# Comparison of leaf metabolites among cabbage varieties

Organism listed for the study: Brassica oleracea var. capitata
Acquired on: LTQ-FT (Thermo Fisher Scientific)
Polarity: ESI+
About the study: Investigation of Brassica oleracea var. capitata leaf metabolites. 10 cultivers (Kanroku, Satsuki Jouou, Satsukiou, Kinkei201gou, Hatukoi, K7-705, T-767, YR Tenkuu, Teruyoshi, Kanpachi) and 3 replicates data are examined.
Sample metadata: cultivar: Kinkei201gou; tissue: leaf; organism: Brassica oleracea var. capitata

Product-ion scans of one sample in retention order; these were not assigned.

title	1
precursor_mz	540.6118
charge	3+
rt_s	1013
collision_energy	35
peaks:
> (736.232 100%)
> (444.258 74%)
> (522.183 66%)
> (482.507 61%)
> (426.628 44%)
> (727.808 42%)
> (679.998 42%)
> (412.328 33%)
> (523.220 28%)
> (463.278 27%)
//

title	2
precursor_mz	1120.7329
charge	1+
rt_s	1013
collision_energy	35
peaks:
> (990.031 100%)
> (1093.653 76%)
> (545.495 39%)
> (570.360 36%)
> (796.172 36%)
> (896.385 35%)
> (510.317 26%)
> (785.800 25%)
> (1010.870 24%)
> (879.646 19%)
//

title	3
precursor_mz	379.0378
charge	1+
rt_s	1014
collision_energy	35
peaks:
> (310.957 100%)
> (309.989 29%)
//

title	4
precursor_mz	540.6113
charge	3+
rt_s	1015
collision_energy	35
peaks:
> (736.552 100%)
> (522.624 59%)
> (523.371 54%)
> (648.409 42%)
> (674.095 41%)
> (411.986 40%)
> (440.078 35%)
> (351.130 33%)
> (456.372 33%)
> (408.423 27%)
//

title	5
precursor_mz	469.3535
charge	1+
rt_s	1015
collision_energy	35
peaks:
> (459.823 100%)
> (451.118 72%)
> (451.893 36%)
> (434.698 35%)
> (366.901 35%)
> (306.224 34%)
> (363.812 31%)
> (446.937 30%)
> (460.928 29%)
> (454.725 26%)
//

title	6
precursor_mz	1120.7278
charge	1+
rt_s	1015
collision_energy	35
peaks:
> (990.005 100%)
> (1062.390 33%)
> (651.800 24%)
> (765.388 23%)
> (1056.274 19%)
> (778.287 19%)
> (738.482 13%)
> (1093.363 9%)
> (964.735 9%)
> (1010.653 8%)
//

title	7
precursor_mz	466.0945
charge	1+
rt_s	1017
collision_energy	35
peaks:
> (368.946 100%)
> (448.997 16%)
> (207.227 13%)
> (448.103 10%)
> (384.012 9%)
> (433.046 7%)
> (304.255 6%)
> (358.396 4%)
> (405.453 3%)
> (293.124 3%)
//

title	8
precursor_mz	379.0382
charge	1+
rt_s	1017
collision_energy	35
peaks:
> (310.972 100%)
> (309.989 31%)
//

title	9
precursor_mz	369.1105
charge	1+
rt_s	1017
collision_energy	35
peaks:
> (207.081 100%)
> (351.076 4%)
//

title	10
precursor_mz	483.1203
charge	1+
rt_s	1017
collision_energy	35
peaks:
> (465.124 100%)
> (465.763 76%)
> (324.241 29%)
> (352.249 27%)
> (321.362 13%)
> (447.198 11%)
> (441.651 10%)
> (410.137 10%)
> (442.256 9%)
> (292.850 7%)
//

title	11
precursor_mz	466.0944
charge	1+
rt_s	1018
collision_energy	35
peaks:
> (368.922 100%)
> (207.175 9%)
> (433.860 9%)
> (303.901 6%)
> (421.274 5%)
> (379.041 4%)
> (385.411 3%)
//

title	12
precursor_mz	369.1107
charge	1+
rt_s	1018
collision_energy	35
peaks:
> (207.074 100%)
> (130.082 4%)
//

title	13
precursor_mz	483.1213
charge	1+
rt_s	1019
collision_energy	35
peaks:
> (465.015 100%)
> (352.225 48%)
> (465.715 31%)
> (370.115 21%)
> (471.274 17%)
> (321.074 13%)
> (447.121 12%)
> (373.142 9%)
> (269.326 9%)
> (334.182 7%)
//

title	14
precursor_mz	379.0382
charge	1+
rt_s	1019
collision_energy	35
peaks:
> (310.961 100%)
> (309.989 30%)
//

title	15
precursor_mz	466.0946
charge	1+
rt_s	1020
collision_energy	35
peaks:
> (368.884 100%)
> (449.016 9%)
> (207.181 9%)
> (448.358 9%)
> (303.695 4%)
> (433.932 4%)
//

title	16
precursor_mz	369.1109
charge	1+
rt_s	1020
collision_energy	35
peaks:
> (207.093 100%)
> (130.096 4%)
//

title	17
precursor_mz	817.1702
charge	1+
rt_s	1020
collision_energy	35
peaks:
> (686.834 100%)
> (672.522 41%)
> (742.709 39%)
> (758.598 24%)
> (776.663 22%)
> (502.922 21%)
> (736.703 20%)
> (451.893 20%)
> (763.928 18%)
> (680.039 15%)
//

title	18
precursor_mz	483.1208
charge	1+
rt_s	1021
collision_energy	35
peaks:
> (465.176 100%)
> (352.118 62%)
> (419.053 17%)
> (354.347 12%)
> (269.036 7%)
> (225.286 7%)
> (437.060 7%)
> (306.222 6%)
> (333.775 5%)
> (407.803 5%)
//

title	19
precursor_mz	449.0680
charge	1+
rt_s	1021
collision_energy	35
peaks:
> (207.155 100%)
> (369.048 66%)
> (195.183 17%)
> (431.236 13%)
> (416.506 9%)
> (428.402 9%)
> (275.030 9%)
> (285.141 8%)
> (319.703 7%)
> (395.162 6%)
//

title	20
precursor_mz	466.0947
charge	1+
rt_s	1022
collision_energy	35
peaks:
> (368.918 100%)
> (207.076 12%)
> (448.892 10%)
> (390.250 5%)
> (303.809 4%)
//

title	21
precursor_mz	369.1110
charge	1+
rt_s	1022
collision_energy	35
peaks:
> (207.054 100%)
> (130.110 5%)
//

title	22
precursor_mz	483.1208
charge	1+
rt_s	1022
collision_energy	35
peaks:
> (465.310 100%)
> (352.153 11%)
> (370.296 9%)
> (334.244 8%)
> (320.217 8%)
> (381.772 6%)
> (440.111 5%)
> (266.262 5%)
> (231.201 4%)
> (321.049 3%)
//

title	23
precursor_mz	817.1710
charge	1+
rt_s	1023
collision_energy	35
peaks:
> (743.971 100%)
> (686.558 80%)
> (393.115 52%)
> (799.376 43%)
> (635.895 41%)
> (368.906 37%)
> (789.391 33%)
> (626.406 32%)
> (727.304 30%)
> (742.789 28%)
//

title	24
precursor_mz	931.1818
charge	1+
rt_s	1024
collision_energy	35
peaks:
> (782.865 100%)
> (829.776 67%)
> (633.946 49%)
> (877.568 48%)
//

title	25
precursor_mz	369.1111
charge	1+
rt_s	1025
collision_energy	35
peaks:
> (207.078 100%)
//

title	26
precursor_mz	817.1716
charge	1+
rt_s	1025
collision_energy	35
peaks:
> (743.528 100%)
> (485.759 81%)
> (685.822 77%)
> (700.576 74%)
> (783.650 61%)
> (575.497 58%)
> (799.737 46%)
> (742.568 29%)
> (568.923 29%)
> (777.389 23%)
//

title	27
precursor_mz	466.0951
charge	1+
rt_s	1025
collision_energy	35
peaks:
> (369.006 100%)
> (448.937 13%)
> (207.108 11%)
> (368.325 10%)
> (448.098 6%)
> (390.038 4%)
> (438.959 3%)
> (457.230 3%)
//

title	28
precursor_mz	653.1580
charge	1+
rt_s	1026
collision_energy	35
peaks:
> (635.324 100%)
> (593.276 82%)
> (572.742 81%)
> (621.213 65%)
> (411.448 43%)
> (607.306 33%)
> (443.102 26%)
> (441.258 24%)
//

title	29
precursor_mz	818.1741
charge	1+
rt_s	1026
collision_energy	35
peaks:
> (786.341 100%)
> (736.310 72%)
> (679.828 48%)
> (777.862 40%)
> (722.284 19%)
> (787.003 18%)
> (744.286 18%)
> (571.224 10%)
> (737.059 9%)
> (808.385 8%)
//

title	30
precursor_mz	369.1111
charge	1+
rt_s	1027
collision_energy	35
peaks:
> (207.062 100%)
> (130.123 5%)
//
